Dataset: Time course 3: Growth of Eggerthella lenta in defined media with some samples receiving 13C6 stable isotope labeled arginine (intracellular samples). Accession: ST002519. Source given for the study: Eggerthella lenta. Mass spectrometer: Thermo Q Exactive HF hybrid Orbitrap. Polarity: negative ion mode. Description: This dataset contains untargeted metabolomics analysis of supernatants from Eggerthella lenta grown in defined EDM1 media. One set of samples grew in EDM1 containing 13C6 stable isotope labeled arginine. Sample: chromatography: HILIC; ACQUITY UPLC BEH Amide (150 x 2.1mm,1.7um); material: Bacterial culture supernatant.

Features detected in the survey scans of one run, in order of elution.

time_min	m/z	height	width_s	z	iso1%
7.64	144.9569	4.4e4	4	-	-
7.64	91.0204	3.5e4	4	-	-
7.65	202.9291	5.6e4	6	-	-
7.65	723.9669	2.1e4	6	-	-
7.65	791.9543	1.7e4	6	-	-
7.65	112.6482	1.6e4	6	-	-
7.65	158.9391	1.5e4	6	-	-
7.66	656.8863	1.5e5	6	1	14
7.66	792.8616	6.5e4	4	-	-
7.66	84.9908	2.7e4	8	-	-
7.66	622.8926	1.8e4	5	-	-
7.66	128.0097	1.7e4	13	-	-
7.66	153.9966	1.7e4	6	-	-
7.67	724.8743	1.1e5	5	1	17
7.67	860.8485	3.3e4	4	-	-
7.67	758.8673	2.6e4	4	-	-
7.67	214.0027	1.5e4	9	-	-
7.69	113.0076	2.4e5	6	-	-
7.69	114.0560	2.2e5	4	-	-
7.69	172.0072	1.7e5	8	-	-
7.69	112.9645	1.3e5	11	-	-
7.69	307.0000	1.2e5	6	1	7
7.69	690.8803	3.8e4	4	2	42
7.69	180.0668	3.2e4	9	-	-
7.69	216.9971	3.1e4	9	-	-
7.69	330.0725	3.0e4	5	-	-
7.69	145.9310	3.0e4	6	-	-
7.69	328.9820	2.3e4	5	-	-
7.69	258.9990	2.3e4	6	-	-
7.69	374.9873	1.9e4	6	-	-
7.69	396.9693	1.5e4	4	-	-
7.69	442.9751	1.5e4	4	-	-
7.69	298.0629	1.4e4	8	-	-
7.70	184.0592	1.2e5	6	1	9
7.70	188.0566	7.8e4	9	-	-
7.70	288.0781	2.6e4	6	-	-
7.70	320.0339	2.2e4	4	-	-
7.70	226.9893	2.2e4	10	-	-
7.70	252.0468	2.1e4	7	-	-
7.70	255.1340	1.5e4	10	-	-
7.71	87.9254	1.2e5	4	-	-
7.71	112.9821	3.8e4	4	-	-
7.71	162.0773	1.7e4	5	-	-
7.71	672.8603	1.4e4	6	-	-
7.71	454.9278	1.4e4	8	-	-
7.72	89.0245	2.3e5	3	-	-
7.72	99.9259	2.2e5	4	-	-
7.72	130.0510	1.9e5	12	-	-
7.72	103.9203	1.8e5	5	-	-
7.72	286.0624	8.1e4	5	-	-
7.72	146.0459	7.0e4	11	-	-
7.72	216.0991	6.5e4	10	-	-
7.72	182.0436	4.8e4	5	-	-
7.72	181.0719	4.8e4	5	-	-
7.72	217.0046	4.7e4	6	-	-
7.72	187.0725	4.4e4	10	-	-
7.72	73.0295	4.4e4	37	-	-
7.72	156.0780	3.8e4	5	-	-
7.72	374.0622	3.8e4	5	-	-
7.72	444.0456	3.1e4	6	-	-
7.72	160.0617	2.6e4	6	-	-
7.72	104.9281	2.3e4	6	-	-
7.72	214.9892	2.2e4	4	-	-
7.72	116.9956	2.2e4	5	-	-
7.72	398.0397	1.8e4	4	-	-
7.72	158.0459	1.7e4	17	-	-
7.72	112.9945	1.6e4	8	-	-
7.74	447.1319	2.1e5	4	1	21
7.74	374.0422	1.9e5	4	1	16
7.74	118.0510	1.6e5	6	-	-
7.74	328.0367	1.5e5	4	1	14
7.74	399.1102	1.2e5	4	-	-
7.74	119.0350	1.1e5	12	-	-
7.74	443.1004	8.2e4	3	1	26
7.74	516.1893	5.7e4	4	-	-
7.74	401.1260	4.6e4	5	-	-
7.74	328.0566	3.1e4	5	-	-
7.74	443.1202	2.9e4	4	-	-
7.74	449.1478	2.8e4	5	-	-
7.74	202.9889	2.8e4	6	-	-
7.74	284.0468	2.7e4	4	-	-
7.74	209.0668	2.7e4	4	-	-
7.74	258.9786	2.6e4	6	-	-
7.74	514.1742	2.1e4	3	-	-
7.74	397.0947	2.1e4	4	-	-
7.74	213.9815	2.1e4	5	-	-
7.74	101.0244	1.8e4	6	-	-
7.74	536.8849	1.8e4	7	-	-
7.74	143.0544	1.6e4	22	-	-
7.74	372.9731	1.5e4	8	-	-
7.74	107.9516	1.5e4	4	-	-
7.74	372.0467	1.5e4	4	-	-
7.74	188.0001	1.4e4	5	-	-
7.74	288.9579	1.4e4	11	-	-
7.75	198.9943	1.4e5	9	-	-
7.75	283.9585	2.6e4	5	-	-
7.75	287.9561	2.6e4	6	-	-
7.75	303.0053	1.8e4	4	-	-
7.75	442.8946	1.8e4	6	-	-
7.75	410.8639	1.6e4	21	-	-
7.76	306.9194	3.2e4	9	-	-
7.76	289.9571	3.2e4	11	-	-
7.76	286.9576	2.5e4	12	-	-
7.76	374.9070	2.4e4	6	-	-
7.76	259.9866	2.4e4	6	-	-
7.76	320.8912	1.9e4	15	-	-
7.76	285.9567	1.8e4	5	-	-
7.76	202.9352	1.7e4	5	-	-
7.76	291.9592	1.6e4	5	-	-
7.76	154.0146	1.5e4	15	-	-
7.76	463.9492	1.4e4	4	-	-
7.77	111.0201	1.3e5	11	-	-
7.77	174.9263	9.2e4	28	1	19
7.77	102.9569	6.7e4	24	-	-
7.77	243.0600	6.6e4	13	-	-
7.77	394.8911	4.9e4	15	-	-
7.77	171.9318	4.2e4	28	-	-
7.77	400.9095	3.0e4	9	-	-
7.77	201.0494	2.9e4	5	-	-
7.77	165.0225	2.8e4	5	-	-
7.77	357.0639	2.7e4	7	-	-
7.77	201.9577	2.3e4	14	-	-
7.77	142.9818	2.1e4	4	-	-
7.77	184.8899	1.9e4	11	-	-
7.77	212.9894	1.6e4	12	-	-
7.77	189.8891	1.4e4	5	-	-
7.77	379.0352	1.4e4	7	-	-
7.79	115.8989	6.0e4	4	-	-
7.79	146.0823	5.9e4	10	-	-
7.79	332.9222	4.2e4	12	-	-
7.79	264.9347	3.1e4	18	-	-
7.79	211.0014	3.0e4	3	-	-
7.79	238.9319	2.8e4	10	-	-
7.79	311.0477	2.5e4	13	-	-
7.80	132.0666	2.2e5	6	1	5
7.80	105.0193	3.6e4	4	-	-
7.80	90.9869	3.4e4	3	-	-
7.80	200.0542	2.8e4	3	-	-
7.80	217.0442	2.2e4	3	-	-
7.80	331.9958	2.0e4	8	-	-
7.81	175.0360	1.9e4	4	-	-
7.81	218.9637	1.6e4	15	-	-
7.82	262.0022	2.6e4	18	-	-
7.82	202.0358	1.8e4	4	-	-
7.83	104.9539	2.7e4	24	-	-
7.84	257.9952	1.8e5	17	1	11
7.84	115.9247	6.4e4	25	-	-
7.84	159.0412	4.5e4	2	-	-
7.84	243.0058	4.3e4	4	-	-
7.84	116.9050	2.5e4	9	-	-
7.84	97.0408	2.0e4	4	-	-
7.86	118.0510	1.6e5	5	-	-
7.86	217.0943	1.1e5	4	-	-
7.86	174.0884	4.9e4	3	-	-
7.86	260.0502	3.0e4	17	-	-
7.86	236.9530	1.9e4	19	-	-
7.87	170.0824	4.0e4	3	-	-
7.87	175.9247	2.5e4	27	-	-
7.87	147.9271	1.6e4	24	-	-
7.87	174.9298	1.4e4	27	-	-
7.88	326.9036	5.6e4	25	-	-
7.88	115.9159	3.5e4	17	-	-
7.88	100.9299	2.2e4	19	-	-
7.88	156.0126	1.5e4	26	-	-
7.89	144.9569	3.9e4	6	-	-
7.89	224.9087	2.3e4	21	-	-
7.90	98.9393	1.8e5	4	-	-
7.90	197.9633	4.8e4	24	-	-
7.90	135.0107	1.5e4	24	-	-
7.90	119.9243	1.3e4	22	-	-
7.92	105.0194	2.1e5	7	-	-
7.92	117.9191	1.7e5	25	-	-
7.92	130.0510	1.6e5	4	-	-
7.92	100.9149	5.7e4	10	-	-
7.92	195.9059	5.6e4	21	-	-
7.92	90.9878	5.4e4	18	-	-
7.92	184.9160	5.2e4	25	-	-
7.92	144.8912	4.8e4	6	-	-
7.92	207.9313	3.0e4	21	-	-
7.92	172.0253	2.4e4	15	-	-
7.92	100.9374	2.3e4	19	-	-
7.92	164.8976	2.2e4	20	-	-
7.92	196.9029	1.8e4	20	-	-
7.92	252.9037	1.7e4	17	-	-
7.93	132.0666	1.6e5	13	-	-
7.93	174.0408	5.5e4	6	-	-
7.93	100.9262	4.4e4	29	-	-
7.93	208.0020	2.5e4	6	-	-
7.93	118.9327	2.1e4	14	-	-
7.93	192.9115	1.9e4	21	-	-
7.93	235.0210	1.8e4	4	-	-
7.93	121.9046	1.8e4	19	-	-
7.93	182.8967	1.6e4	8	-	-
7.93	103.0402	1.6e4	21	-	-
7.95	199.9694	1.8e5	4	-	-
7.95	221.9515	2.8e4	4	-	-
7.97	132.9002	2.5e4	14	-	-
7.97	91.0002	1.7e4	15	-	-
7.97	162.9399	1.4e4	16	-	-
7.98	201.0519	3.6e4	3	-	-
